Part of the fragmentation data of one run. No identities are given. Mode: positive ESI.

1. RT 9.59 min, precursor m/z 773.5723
mz,intensity
773.567,100
415.280,12
603.438,11
717.519,6
358.274,6
357.276,6
413.198,5
625.411,5
770.597,5
324.204,5
602.472,5
771.565,5
325.212,4
488.274,4

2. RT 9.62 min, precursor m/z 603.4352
mz,intensity
603.434,100
324.204,60
601.476,39
267.133,35
601.418,17
321.242,15
325.210,14
116.992,6
125.095,5
322.242,5

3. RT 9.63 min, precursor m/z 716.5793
mz,intensity
416.316,100
341.285,44
417.320,36
323.274,22
713.443,16
265.252,10
324.279,9
342.291,9
149.134,7
603.442,7
135.117,6
714.439,6
205.156,5
217.196,5

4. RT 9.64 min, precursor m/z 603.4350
mz,intensity
603.438,100
324.203,87
601.478,37
267.136,33
325.209,20
601.418,19
321.239,14
116.994,9
600.472,9
356.192,8
323.207,6
213.086,6
322.248,5
268.136,5

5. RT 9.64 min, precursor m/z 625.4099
mz,intensity
622.028,100
623.032,27
540.008,12
477.990,7
625.412,5
558.019,4
455.989,3
541.010,3
393.972,3
475.996,2
415.973,2

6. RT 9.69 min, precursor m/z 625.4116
mz,intensity
622.029,100
623.032,24
540.005,11
558.016,4
477.989,4
393.970,3
475.995,3
455.986,2

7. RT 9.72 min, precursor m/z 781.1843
mz,intensity
781.185,100
356.071,9
355.072,9
357.069,9
223.064,6
625.426,4
281.053,4
299.064,4
373.099,4
371.100,3
431.089,3
358.064,3
300.061,3
429.094,3

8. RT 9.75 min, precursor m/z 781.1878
mz,intensity
781.187,100
355.070,13
357.067,12
356.075,12
372.106,7
223.065,7
626.419,6
430.086,6
225.043,6
625.414,5
373.100,5
285.009,5
282.053,4
361.029,4

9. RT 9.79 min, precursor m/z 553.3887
mz,intensity
313.182,100
553.387,60
550.631,35
314.185,20
551.633,18
263.199,7
315.186,7
429.341,4
312.176,3
262.255,3
223.061,3
264.202,3
90.977,3
550.452,3

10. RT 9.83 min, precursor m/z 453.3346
mz,intensity
187.038,100
453.335,24
188.042,12
450.292,10
184.890,5

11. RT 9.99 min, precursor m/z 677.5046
mz,intensity
677.508,100
590.476,12
435.284,11
591.480,6
675.513,4
128.033,3
436.293,3
348.253,2
645.447,2
443.346,2
659.508,2
284.815,2
184.890,2
572.471,1

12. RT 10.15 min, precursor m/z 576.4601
mz,intensity
576.459,100
334.237,5
310.321,5

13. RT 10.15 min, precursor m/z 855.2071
mz,intensity
855.205,100
355.071,18
357.067,15
356.069,7
359.030,7
371.100,7
372.100,5
281.051,5
430.090,5
358.067,4
431.082,4
341.023,4
342.018,4
373.097,4

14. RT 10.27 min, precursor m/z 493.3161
mz,intensity
493.316,100
184.889,4

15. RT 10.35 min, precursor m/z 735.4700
mz,intensity
699.495,100
700.499,67
703.522,22
677.517,20
80.948,18
701.506,15
678.513,13
82.946,12
419.257,11
681.549,5
612.458,5
732.569,5
704.530,5

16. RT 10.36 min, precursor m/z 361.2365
mz,intensity
361.235,100
107.087,6
80.948,5
109.101,5
177.163,5

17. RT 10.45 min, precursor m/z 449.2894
mz,intensity
449.288,100
187.037,20
447.276,6
80.949,5
199.092,4

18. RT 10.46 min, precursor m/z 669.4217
mz,intensity
669.419,100
612.457,14
606.504,14
630.445,7
667.456,6
370.243,6
623.598,6
667.384,5
613.474,5
667.800,5
226.952,5

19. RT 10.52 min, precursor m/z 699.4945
mz,intensity
699.496,100
414.302,23
416.309,16
419.255,12
341.282,9
339.266,8
417.321,8
662.476,7
323.270,7
201.164,7
417.234,6
215.178,6
321.262,6
415.296,6

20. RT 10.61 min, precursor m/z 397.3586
mz,intensity
397.358,100
187.122,47
382.331,9
188.127,8
213.138,8
184.889,7
199.122,7
186.117,6
158.966,4
383.341,4

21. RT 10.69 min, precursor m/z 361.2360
mz,intensity
361.234,100
158.966,6
90.976,5

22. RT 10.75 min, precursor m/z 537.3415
mz,intensity
537.340,100
282.280,13
284.296,9
256.267,6
522.526,5
523.535,5
318.786,5
266.285,3

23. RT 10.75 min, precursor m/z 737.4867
mz,intensity
701.508,100
702.513,53
679.524,23
80.950,13
675.495,13
676.493,13
703.516,11
680.524,9
737.488,8
82.945,6
735.504,5
419.263,5
734.466,4
216.924,4

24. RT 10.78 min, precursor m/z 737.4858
mz,intensity
701.508,100
702.511,50
679.527,23
675.496,15
676.494,15
80.948,13
703.507,13
419.255,12
737.497,8
82.945,8
680.533,8
735.489,6
734.468,4
735.448,4

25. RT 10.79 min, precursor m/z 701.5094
mz,intensity
701.509,100
419.255,32
420.257,8
327.233,4
80.949,3
281.052,3
431.090,2
699.521,2
698.448,2

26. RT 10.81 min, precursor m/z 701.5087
mz,intensity
701.508,100
419.253,37
420.256,10
355.069,3
266.995,3
327.228,3
216.924,2

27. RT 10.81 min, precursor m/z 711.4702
mz,intensity
675.494,100
676.500,38
653.506,23
419.254,12
654.509,10
708.159,9
709.161,9
677.498,8
80.948,8
82.946,7
551.330,6
532.615,5

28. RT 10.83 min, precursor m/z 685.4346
mz,intensity
685.436,100

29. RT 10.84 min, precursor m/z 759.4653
mz,intensity
701.509,100
702.513,45
101.071,37
757.469,28
759.468,27
703.511,17
419.255,13
420.255,5
97.075,4
216.926,3
484.375,3
415.188,3
757.611,3
701.427,3

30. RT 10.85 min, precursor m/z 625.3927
mz,intensity
622.029,100
623.032,21
625.393,20
540.005,10
477.988,6
558.013,2
413.981,2
393.967,2
541.001,2

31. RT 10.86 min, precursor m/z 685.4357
mz,intensity
685.436,100

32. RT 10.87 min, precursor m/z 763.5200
mz,intensity
101.072,100
701.511,36
702.511,26
761.466,8
703.524,5
419.256,5
102.074,5
760.475,4
420.259,3
760.558,3
216.923,3
679.531,2

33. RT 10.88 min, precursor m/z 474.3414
mz,intensity
474.340,100
208.043,17
209.051,5
471.331,1
158.963,1
177.080,1
472.325,1

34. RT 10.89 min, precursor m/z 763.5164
mz,intensity
101.071,100
701.508,27
702.506,22
760.470,7
761.462,7
419.255,7
102.073,6
761.548,5
760.574,4
703.518,4
216.923,3
99.093,3
637.515,3
679.522,3

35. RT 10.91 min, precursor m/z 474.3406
mz,intensity
474.341,100
208.043,15
209.049,7
210.049,1
472.331,1
471.335,1

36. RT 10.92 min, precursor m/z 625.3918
mz,intensity
622.029,100
623.029,28
625.391,25
540.004,13
477.991,9
558.016,4
455.992,3
541.007,3
269.937,3
415.973,2

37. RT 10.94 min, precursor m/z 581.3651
mz,intensity
581.365,100
216.924,3
158.964,3
226.951,3

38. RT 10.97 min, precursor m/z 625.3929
mz,intensity
622.029,100
625.393,33
623.032,21
540.007,11
558.014,4
413.977,3
541.007,3
455.986,3
477.995,3
475.990,2
393.968,2

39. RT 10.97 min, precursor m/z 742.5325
mz,intensity
742.535,100
701.510,19
419.254,14
460.281,11
216.922,8
226.952,7
461.292,6
702.511,5
703.510,4
679.531,4
681.537,4

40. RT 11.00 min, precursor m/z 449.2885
mz,intensity
449.289,100
187.039,6
446.216,5
184.888,4

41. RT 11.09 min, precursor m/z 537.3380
mz,intensity
537.339,100
282.279,13
535.331,3
299.307,3
256.262,3
158.963,3

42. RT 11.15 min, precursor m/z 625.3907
mz,intensity
622.029,100
625.393,35
623.031,25
540.006,12
558.015,5
477.991,5
393.975,4
455.984,3
541.007,3
476.000,2

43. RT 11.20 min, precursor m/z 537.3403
mz,intensity
537.339,100
282.282,20
299.303,7
184.887,4
281.298,3
535.358,3

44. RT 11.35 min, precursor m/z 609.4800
mz,intensity
327.228,100
609.482,28
328.229,19
90.977,2

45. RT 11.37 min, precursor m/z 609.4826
mz,intensity
327.228,100
609.483,31
328.231,20

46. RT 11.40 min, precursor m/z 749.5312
mz,intensity
703.525,100
704.528,60
419.255,15
705.530,13
420.254,7
683.500,6
327.231,3
706.546,2
703.438,2
703.381,2
610.495,2

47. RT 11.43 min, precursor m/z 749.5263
mz,intensity
703.525,100
704.527,50
419.255,13
705.527,11
420.255,5
683.505,4
610.484,3

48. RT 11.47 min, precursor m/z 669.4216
mz,intensity
669.418,100
609.482,12
226.954,9
327.221,9
158.968,8
90.977,5

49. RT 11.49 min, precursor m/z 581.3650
mz,intensity
581.367,100
90.977,5
579.488,4
301.213,3
282.284,3

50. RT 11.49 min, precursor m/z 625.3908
mz,intensity
622.027,100
625.392,43
623.033,23
540.007,13
455.987,5
477.986,4
413.978,3
475.992,3
558.025,3
559.123,2
393.980,2
331.949,2

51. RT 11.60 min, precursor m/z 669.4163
mz,intensity
669.414,100
226.948,6
667.545,5

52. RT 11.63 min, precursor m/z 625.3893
mz,intensity
622.029,100
625.391,35
623.031,25
540.008,15
558.007,3
477.992,3
475.993,3
415.966,2
355.070,2
226.953,2

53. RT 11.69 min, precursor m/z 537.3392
mz,intensity
537.339,100
282.279,29
283.285,7
299.308,6
281.302,4
256.264,3

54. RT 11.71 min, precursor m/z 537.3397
mz,intensity
537.339,100
282.279,28
281.298,9
283.280,5
535.269,3

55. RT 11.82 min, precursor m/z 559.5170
mz,intensity
559.515,100
519.272,2

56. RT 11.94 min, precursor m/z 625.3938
mz,intensity
622.029,100
625.391,53
623.029,24
540.005,10
558.023,6
477.992,4
393.972,4
475.996,3
90.977,3
158.965,3
541.016,3
415.969,3
413.981,2
226.952,2

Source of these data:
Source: Homo sapiens
MS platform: maXis
Preparation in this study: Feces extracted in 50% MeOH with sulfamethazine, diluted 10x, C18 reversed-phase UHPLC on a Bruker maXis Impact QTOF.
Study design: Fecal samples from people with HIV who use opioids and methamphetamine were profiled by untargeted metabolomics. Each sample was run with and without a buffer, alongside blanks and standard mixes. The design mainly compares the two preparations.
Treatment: with buffer
Clinical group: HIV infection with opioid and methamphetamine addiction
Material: feces
Extract: 50% methanol
Method: C18 RP-UHPLC, Bruker maXis Impact
Study: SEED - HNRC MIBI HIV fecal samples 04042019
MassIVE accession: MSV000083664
